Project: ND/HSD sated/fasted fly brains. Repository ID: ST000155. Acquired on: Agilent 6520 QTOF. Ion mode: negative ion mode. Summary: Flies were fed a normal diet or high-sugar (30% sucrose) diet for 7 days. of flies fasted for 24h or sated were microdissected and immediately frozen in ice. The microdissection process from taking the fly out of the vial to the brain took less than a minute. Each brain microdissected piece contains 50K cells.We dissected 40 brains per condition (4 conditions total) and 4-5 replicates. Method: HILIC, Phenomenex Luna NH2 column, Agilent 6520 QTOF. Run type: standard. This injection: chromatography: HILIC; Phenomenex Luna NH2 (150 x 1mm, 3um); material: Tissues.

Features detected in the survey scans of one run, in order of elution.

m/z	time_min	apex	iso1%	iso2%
193.056	16.89	6.2e2	-	-
550.765	16.89	6.1e2	-	-
807.988	16.89	5.7e2	-	-
255.231	16.90	1.1e3	-	-
249.031	16.90	1.0e3	-	-
371.868	16.90	7.7e2	-	-
173.077	16.90	6.1e2	-	-
194.906	16.94	1.1e3	-	-
186.974	16.94	5.9e2	-	-
327.016	16.94	5.6e2	-	-
397.864	16.94	4.7e2	-	-
354.857	16.95	8.0e2	-	-
353.857	16.95	7.8e2	-	-
268.899	16.95	6.3e2	-	-
1015.975	16.95	6.0e2	-	-
208.070	16.97	7.8e2	-	-
253.019	16.99	7.1e2	-	-
94.981	16.99	5.1e2	-	-
474.841	17.00	9.1e2	-	-
335.901	17.00	7.6e2	-	-
327.011	17.00	6.5e2	-	-
272.880	17.02	7.4e2	-	-
152.931	17.02	6.7e2	-	-
270.929	17.02	4.6e2	-	-
194.912	17.04	1.0e3	-	-
346.878	17.04	5.8e2	-	-
402.993	17.04	5.0e2	-	-
339.032	17.05	8.4e2	-	-
150.936	17.05	7.6e2	-	-
289.909	17.07	5.8e2	-	-
165.031	17.07	5.2e2	-	-
188.900	17.09	7.5e2	-	-
338.893	17.12	5.9e2	-	-
327.016	17.19	5.7e2	-	-
372.866	17.22	8.0e2	-	-
413.822	17.24	5.5e2	-	-
285.049	17.24	5.4e2	-	-
367.885	17.24	5.0e2	-	-
249.029	17.25	8.8e2	-	-
338.900	17.25	5.4e2	-	-
152.931	17.27	5.5e2	-	-
137.935	17.27	5.2e2	-	-
372.871	17.29	5.3e2	-	-
188.902	17.29	4.6e2	-	-
339.036	17.30	7.2e2	-	-
414.873	17.30	6.8e2	-	-
983.998	17.32	8.0e2	-	-
150.939	17.32	8.0e2	-	-
208.071	17.32	5.5e2	-	-
116.961	17.32	5.3e2	-	-
235.184	17.34	6.3e2	-	-
1015.993	17.34	5.0e2	-	-
283.266	17.35	7.9e2	-	-
1062.017	17.35	6.2e2	-	-
313.922	17.35	5.9e2	-	-
431.836	17.35	5.8e2	-	-
807.999	17.35	4.9e2	-	-
402.996	17.35	4.7e2	-	-
272.887	17.37	7.5e2	-	-
432.834	17.39	5.4e2	-	-
337.898	17.42	8.2e2	-	-
173.074	17.42	5.1e2	-	-
259.919	17.44	5.8e2	-	-
186.974	17.44	4.5e2	-	-
176.047	17.45	8.0e2	-	-
257.924	17.45	6.1e2	-	-
150.936	17.49	7.3e2	-	-
395.867	17.49	5.1e2	-	-
339.033	17.50	5.9e2	-	-
199.169	17.50	5.4e2	-	-
1031.979	17.50	5.2e2	-	-
186.973	17.52	7.3e2	-	-
270.936	17.52	6.6e2	-	-
212.915	17.54	5.6e2	-	-
456.829	17.54	5.0e2	-	-
263.035	17.54	4.8e2	-	-
270.887	17.57	9.3e2	-	-
253.020	17.57	7.7e2	-	-
193.054	17.59	5.3e2	-	-
272.882	17.60	9.5e2	-	-
114.925	17.60	7.9e2	-	-
353.860	17.62	7.5e2	-	-
137.934	17.62	4.5e2	-	-
138.938	17.64	7.1e2	-	-
475.843	17.64	6.1e2	-	-
173.080	17.64	5.6e2	-	-
248.868	17.65	5.4e2	-	-
249.029	17.67	9.1e2	-	-
275.877	17.67	5.3e2	-	-
367.884	17.69	5.9e2	-	-
211.928	17.69	4.7e2	-	-
285.090	17.70	5.1e2	-	-
120.037	17.72	5.6e2	-	-
368.883	17.72	4.9e2	-	-
443.864	17.72	4.6e2	-	-
192.902	17.74	1.1e3	-	-
137.938	17.74	6.9e2	-	-
285.044	17.74	6.4e2	-	-
367.891	17.74	6.2e2	-	-
327.016	17.74	6.1e2	-	-
312.984	17.74	4.8e2	-	-
227.201	17.74	4.8e2	-	-
338.895	17.75	9.0e2	-	-
171.139	17.75	8.6e2	-	-
414.868	17.75	7.0e2	-	-
165.029	17.75	6.8e2	-	-
177.039	17.77	6.6e2	-	-
353.856	17.79	1.0e3	-	-
270.888	17.79	9.9e2	-	-
339.037	17.79	6.0e2	-	-
186.976	17.79	5.8e2	-	-
628.739	17.79	5.0e2	-	-
138.936	17.80	7.7e2	-	-
212.916	17.80	6.0e2	-	-
188.902	17.80	5.8e2	-	-
1031.981	17.80	5.7e2	-	-
413.826	17.80	5.6e2	-	-
424.855	17.80	5.4e2	-	-
152.930	17.82	8.4e2	-	-
550.769	17.82	7.8e2	-	-
491.807	17.82	6.8e2	-	-
290.905	17.84	7.2e2	-	-
208.070	17.84	6.7e2	-	-
235.925	17.84	5.4e2	-	-
196.996	17.84	4.6e2	-	-
143.108	17.85	8.9e2	-	-
431.834	17.85	8.9e2	-	-
233.061	17.85	7.2e2	-	-
367.885	17.85	6.5e2	-	-
275.881	17.85	6.3e2	-	-
295.888	17.85	5.6e2	-	-
270.932	17.85	5.5e2	-	-
348.879	17.87	8.1e2	-	-
350.862	17.90	5.7e2	-	-
195.043	17.90	5.3e2	-	-
283.265	17.94	8.5e2	-	-
491.799	17.94	7.0e2	-	-
94.982	17.94	4.7e2	-	-
794.003	17.95	1.2e3	-	-
807.990	17.95	8.6e2	-	-
1015.983	17.95	7.6e2	-	-
476.838	17.95	6.1e2	-	-
706.995	17.95	5.1e2	-	-
289.908	17.97	1.0e3	-	-
141.016	17.97	6.2e2	-	-
492.798	17.97	6.0e2	-	-
235.181	17.97	5.7e2	-	-
432.832	17.99	6.9e2	-	-
414.857	17.99	6.9e2	-	-
116.926	17.99	6.0e2	-	-
115.077	18.00	5.7e2	-	-
431.837	18.00	5.5e2	-	-
423.096	18.00	4.9e2	-	-
270.929	18.02	5.7e2	-	-
174.060	18.02	5.5e2	-	-
330.907	18.02	5.4e2	-	-
414.869	18.04	1.0e3	-	-
276.879	18.04	7.5e2	-	-
368.884	18.04	5.7e2	-	-
476.844	18.05	6.4e2	-	-
275.880	18.05	5.6e2	-	-
116.928	18.05	4.6e2	-	-
272.886	18.07	6.8e2	-	-
448.846	18.07	5.8e2	-	-
195.905	18.07	5.1e2	-	-
402.993	18.07	4.8e2	-	-
550.767	18.09	9.3e2	42	-
353.860	18.09	9.1e2	-	-
193.054	18.09	4.9e2	-	-
192.069	18.09	4.8e2	-	-
165.023	18.10	1.0e3	-	-
354.856	18.10	9.5e2	-	-
257.924	18.10	6.9e2	-	-
196.995	18.10	5.2e2	-	-
312.986	18.10	5.1e2	-	-
295.894	18.10	4.8e2	-	-
211.928	18.12	5.6e2	-	-
116.961	18.12	5.6e2	-	-
209.066	18.12	5.3e2	-	-
212.923	18.12	5.3e2	-	-
520.843	18.12	5.1e2	-	-
881.023	18.12	4.9e2	-	-
350.863	18.12	4.8e2	-	-
983.992	18.14	7.2e2	-	-
276.884	18.14	5.3e2	-	-
199.172	18.14	4.9e2	-	-
132.996	18.14	4.6e2	-	-
116.963	18.15	6.0e2	-	-
215.913	18.17	4.7e2	-	-
289.911	18.18	1.2e3	-	-
150.937	18.18	1.1e3	-	-
628.748	18.18	5.0e2	-	-
176.045	18.20	1.1e3	-	-
413.822	18.20	6.9e2	-	-
492.797	18.20	5.4e2	-	-
1034.990	18.22	1.1e3	-	-
431.835	18.22	7.2e2	-	-
283.264	18.23	7.4e2	-	-
330.912	18.23	5.7e2	-	-
958.970	18.23	5.1e2	-	-
